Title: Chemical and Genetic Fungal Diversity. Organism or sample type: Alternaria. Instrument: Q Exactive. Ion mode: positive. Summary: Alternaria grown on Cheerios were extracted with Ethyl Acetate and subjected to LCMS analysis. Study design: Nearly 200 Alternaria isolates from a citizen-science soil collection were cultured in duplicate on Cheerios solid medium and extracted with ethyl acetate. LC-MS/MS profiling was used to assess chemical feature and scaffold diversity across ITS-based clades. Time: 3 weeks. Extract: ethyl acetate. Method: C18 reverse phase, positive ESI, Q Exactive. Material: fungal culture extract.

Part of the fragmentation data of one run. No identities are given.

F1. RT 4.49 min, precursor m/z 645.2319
intense, over 50%:
392.0652	448.1277
moderate, 15 to 50%:
336.0030
faint, up to 15%:
334.9951	345.0155	350.0547	374.0550	393.0681	449.1307

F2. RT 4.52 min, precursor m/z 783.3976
intense, over 50%:
362.1167	419.1745
moderate, 15 to 50%:
568.2828
faint, up to 15%:
363.1193	380.1271	403.1422	420.1780	550.2730	569.2860	586.2936	587.2977

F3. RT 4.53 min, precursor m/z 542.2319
intense, over 50%:
362.1166
moderate, 15 to 50%:
542.2316
faint, up to 15%:
318.1272	334.1219	363.1199	380.1271	400.1693	403.1430	506.2102	524.2212

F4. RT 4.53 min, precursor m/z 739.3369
intense, over 50%:
362.1166
moderate, 15 to 50%:
419.1766	542.2315
faint, up to 15%:
267.0306	293.0826	363.1198	375.0871	380.1271	393.0990	401.1379	403.1429	420.1808	488.1991	506.2103	524.2208	543.2352

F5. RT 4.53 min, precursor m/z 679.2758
intense, over 50%:
377.1259	679.2755
moderate, 15 to 50%:
237.0792	255.0897	359.1154
faint, up to 15%:
219.0676	249.0789	260.0950	360.1187	378.1294	395.1365	400.1418	499.1628	539.2303

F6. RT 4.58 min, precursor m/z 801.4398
intense, over 50%:
387.2132
moderate, 15 to 50%:
247.1661	434.2059	437.2144
faint, up to 15%:
248.1696	388.2164	401.1934	434.7074	438.2173

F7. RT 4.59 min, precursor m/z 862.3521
intense, over 50%:
392.0650	448.1274
faint, up to 15%:
309.0894	334.9944	336.0027	345.0153	350.0544	374.0545	391.0582	393.0676	449.1303	467.1113	622.1934	665.2480

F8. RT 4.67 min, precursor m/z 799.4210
intense, over 50%:
439.2298
faint, up to 15%:
306.1414	383.1814	403.2089	419.1735	420.1766	437.2146	438.2177	440.2331

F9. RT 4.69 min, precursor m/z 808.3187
intense, over 50%:
391.0700	611.2147
moderate, 15 to 50%:
121.1008	228.0589	307.0128	335.0076	392.0711	414.1110	471.1685	612.2174
faint, up to 15%:
202.1348	230.0747	274.0642	351.0747	363.0743	396.0995	419.1742	448.1280

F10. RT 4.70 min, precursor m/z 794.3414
intense, over 50%:
258.0694	391.0699	392.0670	448.1275	597.2372
moderate, 15 to 50%:
230.0746	307.0128	335.0075	370.1211	419.1742	598.2403
faint, up to 15%:
228.0588	336.0037	363.0745	393.0695	400.1309	432.0959	449.1306

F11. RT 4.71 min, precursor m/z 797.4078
intense, over 50%:
419.1738	437.2145
moderate, 15 to 50%:
438.2191
faint, up to 15%:
243.1348	383.1816	392.0655	401.1877	420.1761	436.2056	448.1276	599.2402

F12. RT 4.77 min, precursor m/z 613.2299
intense, over 50%:
307.0127	391.0698	416.1266	460.2354	473.1842
moderate, 15 to 50%:
228.0589	272.0797	274.0642	276.0797	294.0904	308.0693	335.0074	352.1112	392.0761	398.1161	417.1298	613.2302
faint, up to 15%:
272.0486

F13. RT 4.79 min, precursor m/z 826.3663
intense, over 50%:
392.0652	406.0933	448.1276	570.2128
moderate, 15 to 50%:
571.2163	629.2620
faint, up to 15%:
147.1164	336.0029	345.0154	374.0612	376.0834	378.0984	393.0677	407.0963	416.1507	449.1310	483.1693	539.1952

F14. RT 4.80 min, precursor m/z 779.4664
intense, over 50%:
401.2284
moderate, 15 to 50%:
247.1661
faint, up to 15%:
177.0518	248.1695	402.2319	419.1743

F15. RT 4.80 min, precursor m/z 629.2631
intense, over 50%:
406.0934	570.2128
faint, up to 15%:
147.1165	288.0518	298.0640	342.0900	374.0680	376.0861	378.0983	390.0634	407.0963	416.1508	447.1197	476.2072	483.1695	539.1952	571.2161	629.2596

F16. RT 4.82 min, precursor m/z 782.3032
intense, over 50%:
419.1743	585.1989
moderate, 15 to 50%:
356.0693	388.0956	392.0660	401.2284	402.2316	403.2346	431.1374
faint, up to 15%:
247.1660	362.1163	378.0510	405.1585	406.0937	420.1778	434.1115	584.2794	586.2014

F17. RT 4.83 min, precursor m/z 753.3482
intense, over 50%:
419.1743
moderate, 15 to 50%:
556.2463
faint, up to 15%:
312.1009	357.1666	361.1087	402.1841	405.1588	420.1776	488.1991	506.2100	524.2208	557.2497

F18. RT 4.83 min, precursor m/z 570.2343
intense, over 50%:
237.0791	373.1308	391.1417
moderate, 15 to 50%:
255.0897	362.1165	406.0934	414.1575	570.2305
faint, up to 15%:
249.0793	258.0909	260.0951	313.1105	331.1205	374.1350	378.0981	392.1446	528.1904	529.1945

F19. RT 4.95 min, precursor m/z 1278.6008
intense, over 50%:
392.0651	448.1281	666.2573
moderate, 15 to 50%:
469.1530	576.2261	604.2209	622.2310
faint, up to 15%:
336.0033	393.0674	394.0428	425.1273	449.1335	534.1891	549.2272	561.2101	605.2250	623.2360	667.2599

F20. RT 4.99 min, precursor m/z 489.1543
intense, over 50%:
392.0648	448.1273
moderate, 15 to 50%:
336.0028
faint, up to 15%:
278.9814	334.9944	345.0154	350.0544	374.0547	391.0567	393.0677	419.0884	449.1303

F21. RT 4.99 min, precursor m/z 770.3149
intense, over 50%:
350.0547	392.0651	419.1254	448.1275	517.1490	573.2111
moderate, 15 to 50%:
322.0599	574.2138
faint, up to 15%:
336.0029	368.0652	391.0831	393.0682	407.1246	420.1288	437.1353	449.1303	460.1513	518.1518

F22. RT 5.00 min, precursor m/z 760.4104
intense, over 50%:
345.1773	438.2237
moderate, 15 to 50%:
178.0834	439.2269
faint, up to 15%:
210.0369	346.1804	392.0654	394.1974	395.2009	419.1751	448.1275

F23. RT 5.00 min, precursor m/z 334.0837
intense, over 50%:
270.0416	288.0520	293.0574
moderate, 15 to 50%:
311.0679	334.0829
faint, up to 15%:
60.0445	123.0437	158.9735	161.0957	163.1112	176.9839	179.1059	252.0302	271.0443	289.0551	292.9901	293.9924	294.0602

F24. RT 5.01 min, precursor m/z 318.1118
intense, over 50%:
272.0799
moderate, 15 to 50%:
290.0904	295.0956
faint, up to 15%:
211.0630	229.0741	236.0575	254.0690	273.0833	277.0847	278.0495	296.0988	313.1062	318.1122

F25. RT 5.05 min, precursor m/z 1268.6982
intense, over 50%:
438.2235
moderate, 15 to 50%:
439.2268
faint, up to 15%:
394.1975	395.2009	440.2296

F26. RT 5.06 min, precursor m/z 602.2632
intense, over 50%:
405.1586
moderate, 15 to 50%:
419.1743
faint, up to 15%:
348.0878	362.1032	406.1619	420.1778	574.3555

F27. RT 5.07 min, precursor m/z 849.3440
intense, over 50%:
378.0497	434.1122
moderate, 15 to 50%:
392.0650	419.1747	434.1918	435.1163	438.2239
faint, up to 15%:
379.0528	394.1977	439.2278	448.1301	469.1524	590.2051	604.2211	608.2166	622.2303	652.2437	666.2576

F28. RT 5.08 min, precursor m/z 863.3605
intense, over 50%:
392.0651	448.1279
moderate, 15 to 50%:
604.2210	622.2307	666.2574
faint, up to 15%:
336.0031	345.0156	374.0551	393.0677	394.0428	425.1269	449.1315	469.1529	534.1882	561.2099	576.2262	623.2352	667.2603

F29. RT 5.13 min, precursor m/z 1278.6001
intense, over 50%:
392.0650	448.1278	666.2573
moderate, 15 to 50%:
469.1530	604.2209	622.2307
faint, up to 15%:
332.0802	336.0028	393.0676	394.0435	425.1269	449.1322	534.1885	549.2142	561.2107	576.2261	623.2344	667.2603

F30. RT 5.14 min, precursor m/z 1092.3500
intense, over 50%:
392.0651	448.1275
moderate, 15 to 50%:
336.0028
faint, up to 15%:
278.9815	334.9944	345.0155	350.0545	374.0547	393.0679	419.0889	449.1305

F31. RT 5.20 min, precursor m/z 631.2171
intense, over 50%:
378.0495	392.0652	434.1119
moderate, 15 to 50%:
448.1277
faint, up to 15%:
278.9814	334.9964	336.0028	336.0401	345.0157	360.0394	374.0551	379.0526	393.0678	405.0723	419.1741	435.1148	435.1701	449.1312

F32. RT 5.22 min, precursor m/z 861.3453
intense, over 50%:
392.0651	448.1276	574.2104
moderate, 15 to 50%:
575.2136	620.2151	664.2419
faint, up to 15%:
308.1761	336.0027	345.0196	393.0680	411.0614	413.0779	449.1306	531.1930	546.2174	559.1877	602.2057	665.2446

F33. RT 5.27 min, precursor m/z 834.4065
intense, over 50%:
419.1743
moderate, 15 to 50%:
420.1699	637.3037
faint, up to 15%:
192.0261	363.1114	392.0652	420.2188	438.2236	448.1277	535.2366	575.2681	593.2787	594.2812	638.3069

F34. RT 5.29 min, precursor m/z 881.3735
intense, over 50%:
392.0651	448.1275	622.2307
moderate, 15 to 50%:
684.2668
faint, up to 15%:
314.1866	326.0551	336.0028	393.0681	449.1305	535.1865	549.2076	563.2182	577.2336	578.2407	593.1924	607.2078	623.2337	640.2411

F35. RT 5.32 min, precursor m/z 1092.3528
intense, over 50%:
392.0649	448.1274
moderate, 15 to 50%:
336.0028
faint, up to 15%:
278.9814	334.9944	345.0154	350.0545	374.0547	390.0695	393.0677	449.1303

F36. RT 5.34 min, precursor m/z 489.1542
intense, over 50%:
392.0648	448.1272
moderate, 15 to 50%:
336.0027
faint, up to 15%:
180.1012	278.9815	334.9946	345.0153	350.0543	374.0546	391.0570	393.0677	419.0883	449.1303

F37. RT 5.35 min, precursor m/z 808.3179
intense, over 50%:
419.1744	611.2147
moderate, 15 to 50%:
391.0698	392.0660	420.1771	448.1277	612.2179
faint, up to 15%:
121.1010	307.0131	335.0073	336.0044	383.1821	393.0677	396.1006	405.1584	414.1109	449.1304	593.2023

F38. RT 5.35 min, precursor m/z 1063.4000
intense, over 50%:
419.1741
moderate, 15 to 50%:
392.0651	448.1274
faint, up to 15%:
336.0029	362.1034	363.1117	393.0680	420.1769	449.1304

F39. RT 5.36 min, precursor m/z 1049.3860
intense, over 50%:
405.1585	419.1741
moderate, 15 to 50%:
392.0650	448.1274
faint, up to 15%:
336.0028	345.0154	362.1036	363.1113	378.0494	393.0684	406.1617	420.1772	434.1118	449.1303

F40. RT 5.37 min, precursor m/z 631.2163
intense, over 50%:
378.0495	392.0654	434.1120
moderate, 15 to 50%:
448.1278
faint, up to 15%:
278.9808	334.9945	336.0025	336.0403	345.0151	350.0542	360.0386	374.0570	379.0523	393.0682	435.1147	435.1703	449.1317

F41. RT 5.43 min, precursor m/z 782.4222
intense, over 50%:
420.2134
moderate, 15 to 50%:
192.0263	385.1973	421.2169
faint, up to 15%:
163.0362	245.1507	269.1871	362.1168	363.1197	369.2023	383.1813	384.1848	386.2003	402.2027	419.1729	584.2784	585.2841

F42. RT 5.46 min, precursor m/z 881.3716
intense, over 50%:
392.0650	448.1276	622.2307
moderate, 15 to 50%:
623.2336	684.2667
faint, up to 15%:
314.1866	336.0026	393.0677	419.1740	449.1307	535.1873	549.2080	577.2338	578.2405	593.1921	607.2079	640.2410	666.2571

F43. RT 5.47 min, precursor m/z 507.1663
intense, over 50%:
392.0653	448.1278
moderate, 15 to 50%:
336.0031
faint, up to 15%:
69.0697	74.0964	81.0697	95.0853	109.1012	186.1119	278.9820	345.0142	350.0539	374.0547	391.0581	393.0686	449.1309	471.1075	489.0731

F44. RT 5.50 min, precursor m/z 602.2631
intense, over 50%:
405.1587
moderate, 15 to 50%:
419.1743
faint, up to 15%:
406.1620	420.1775

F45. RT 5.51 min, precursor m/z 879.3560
intense, over 50%:
392.0652	448.1277
moderate, 15 to 50%:
638.2262
faint, up to 15%:
326.0548	336.0031	345.0162	374.0550	393.0682	419.1741	449.1308	511.1874	535.1874	537.2094	577.2363	595.2081	620.2222	639.2310	682.2513

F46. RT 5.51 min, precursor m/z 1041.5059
intense, over 50%:
392.0649	448.1273
faint, up to 15%:
336.0029	345.0153	374.0547	393.0676	449.1302	648.3029	844.3985	845.4058	1041.5043

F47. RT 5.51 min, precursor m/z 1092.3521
intense, over 50%:
392.0648	448.1272
moderate, 15 to 50%:
336.0026
faint, up to 15%:
278.9815	334.9943	345.0152	350.0543	374.0547	390.0698	393.0677	449.1302

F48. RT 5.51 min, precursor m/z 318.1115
intense, over 50%:
272.0798
moderate, 15 to 50%:
290.0903	295.0956
faint, up to 15%:
229.0742	236.0575	242.2109	254.0689	273.0832	277.0854	296.0986	313.1064	318.1119

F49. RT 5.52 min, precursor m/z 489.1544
intense, over 50%:
392.0647	448.1272
moderate, 15 to 50%:
336.0026
faint, up to 15%:
278.9813	334.9943	345.0152	350.0543	374.0545	391.0571	393.0676	449.1302

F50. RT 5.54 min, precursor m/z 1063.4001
intense, over 50%:
419.1740
moderate, 15 to 50%:
392.0649	448.1272
faint, up to 15%:
336.0028	363.1113	393.0677	420.1770	449.1300

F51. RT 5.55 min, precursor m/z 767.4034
intense, over 50%:
362.1166	419.1742	570.2986
faint, up to 15%:
258.0907	363.1195	365.2284	371.1813	380.1270	403.1428	420.1730	420.2144	552.2888	571.3022

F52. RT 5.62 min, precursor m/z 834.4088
intense, over 50%:
419.1742
moderate, 15 to 50%:
392.0651	448.1275
faint, up to 15%:
336.0030	420.1763

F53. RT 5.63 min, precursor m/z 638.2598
intense, over 50%:
419.1743
faint, up to 15%:
363.1113	377.1270	420.1783	535.2377	575.2661	593.2783	594.2812

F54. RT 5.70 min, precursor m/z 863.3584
intense, over 50%:
392.0652	448.1277
faint, up to 15%:
334.9949	336.0030	345.0156	350.0543	374.0550	393.0680	419.1740	449.1308	534.1912	549.2178	576.2256	648.2465

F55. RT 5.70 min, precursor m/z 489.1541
intense, over 50%:
392.0650	448.1274
moderate, 15 to 50%:
336.0029
faint, up to 15%:
180.1013	278.9815	334.9946	337.0055	345.0155	350.0545	374.0547	393.0679	449.1306

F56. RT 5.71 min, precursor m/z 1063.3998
intense, over 50%:
419.1740
moderate, 15 to 50%:
392.0651	448.1273
faint, up to 15%:
336.0029	363.1115	420.1772	449.1301

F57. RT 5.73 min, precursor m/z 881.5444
intense, over 50%:
881.5435
moderate, 15 to 50%:
392.0654	419.1742	448.1282	622.2308
faint, up to 15%:
336.0041	393.0678	420.1765	449.1316	549.2065	578.2407	593.1937	604.2214	623.2338	640.2392	666.2572	684.2674	853.5489

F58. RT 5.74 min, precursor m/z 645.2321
intense, over 50%:
392.0652	448.1277
faint, up to 15%:
334.9954	336.0029	345.0156	350.0545	374.0551	393.0682	449.1308

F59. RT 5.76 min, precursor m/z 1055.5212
intense, over 50%:
392.0648	448.1272
faint, up to 15%:
336.0027	345.0153	374.0547	393.0676	449.1302	662.3182	1055.5206

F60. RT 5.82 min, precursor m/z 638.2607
intense, over 50%:
419.1743
faint, up to 15%:
363.1114	420.1781	593.2784	594.2816

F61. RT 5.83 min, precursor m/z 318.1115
intense, over 50%:
272.0799
moderate, 15 to 50%:
286.1793	290.0904	295.0957
faint, up to 15%:
60.0439	185.1322	229.0737	236.0578	243.1377	254.0688	268.1690	273.0834	275.0696	277.0851	291.0938	299.2766	313.1070	318.1132

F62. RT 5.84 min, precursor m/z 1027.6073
intense, over 50%:
630.3804
moderate, 15 to 50%:
419.1741	631.3837
faint, up to 15%:
420.1771	602.3873

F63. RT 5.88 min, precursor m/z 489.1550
intense, over 50%:
392.0650	448.1275
moderate, 15 to 50%:
336.0028
faint, up to 15%:
278.9815	334.9946	345.0155	350.0547	374.0547	393.0679	419.0888	449.1306

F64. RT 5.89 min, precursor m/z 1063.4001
intense, over 50%:
419.1742
moderate, 15 to 50%:
392.0652	448.1274
faint, up to 15%:
336.0028	363.1116	420.1772	449.1304

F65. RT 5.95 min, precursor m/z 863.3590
intense, over 50%:
392.0652	448.1278
moderate, 15 to 50%:
336.0030	393.0681	449.1303
faint, up to 15%:
345.0157	350.0545	374.0547	449.1868	450.1320	476.1223	535.1884	549.2123	550.2123	565.2103	604.2217	622.2308	666.2567

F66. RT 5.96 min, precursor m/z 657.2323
intense, over 50%:
392.0652	448.1277
moderate, 15 to 50%:
336.0027
faint, up to 15%:
60.0445	318.2991	319.3024	345.0154	350.0546	374.0547	393.0682	405.0722	449.1307	460.1278	657.2313

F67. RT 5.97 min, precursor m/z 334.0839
intense, over 50%:
270.0416	288.0521	293.0574
moderate, 15 to 50%:
311.0679	334.0836
faint, up to 15%:
149.0593	150.0628	158.9735	163.1478	164.1512	176.9841	188.0550	189.0585	252.0303	274.1792	289.0546	294.0608	305.1933

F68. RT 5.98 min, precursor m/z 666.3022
intense, over 50%:
451.1150	595.2452
moderate, 15 to 50%:
392.0645	407.1254	412.1574	424.1278	425.1273	448.1323	469.1514	596.2480	623.2773	666.2932
faint, up to 15%:
350.0551	394.0449	395.0511	398.1398	433.1010	452.1164

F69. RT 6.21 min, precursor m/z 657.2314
intense, over 50%:
392.0651	448.1275
faint, up to 15%:
334.9946	336.0028	345.0156	374.0549	393.0680	419.0883	449.1306	460.1276	657.2322

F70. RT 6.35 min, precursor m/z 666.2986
intense, over 50%:
451.1150	595.2449
moderate, 15 to 50%:
407.1251	412.1561	424.1279	596.2480	623.2763	666.2940
faint, up to 15%:
147.1165	322.0606	350.0551	398.1402	425.1282	433.1008	434.1114	440.1874	452.1174	469.1486

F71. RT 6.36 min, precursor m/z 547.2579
intense, over 50%:
332.1423
moderate, 15 to 50%:
278.0962	330.1260	333.1484	351.1596	373.1687
faint, up to 15%:
55.9346	72.9369	90.9476	151.9763	250.1045	276.0801	288.0519	303.1035	319.1226	328.1111	475.2004	529.2476

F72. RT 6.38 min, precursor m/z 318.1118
intense, over 50%:
272.0799
moderate, 15 to 50%:
60.0445	290.0905	295.0957
faint, up to 15%:
95.0853	106.0860	121.0645	229.0740	236.0572	254.0688	273.0832	277.0854	278.1744	282.2781	286.1800	300.2900	313.1062	318.1133

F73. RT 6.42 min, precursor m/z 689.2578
intense, over 50%:
392.0652	448.1276	492.1539
moderate, 15 to 50%:
336.0027	404.0652	436.0914	460.1275
faint, up to 15%:
345.0154	348.0024	350.0179	374.0545	393.0678	405.0721	406.0804	431.0877	449.1308	461.1342	493.1570

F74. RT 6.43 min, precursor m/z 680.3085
intense, over 50%:
465.1303	609.2593
moderate, 15 to 50%:
412.1555	438.1428	610.2623	637.2906	680.3074
faint, up to 15%:
270.0415	288.0520	336.0751	364.0707	391.0541	421.1404	440.1873	442.2024	447.1173	466.1333	483.2050
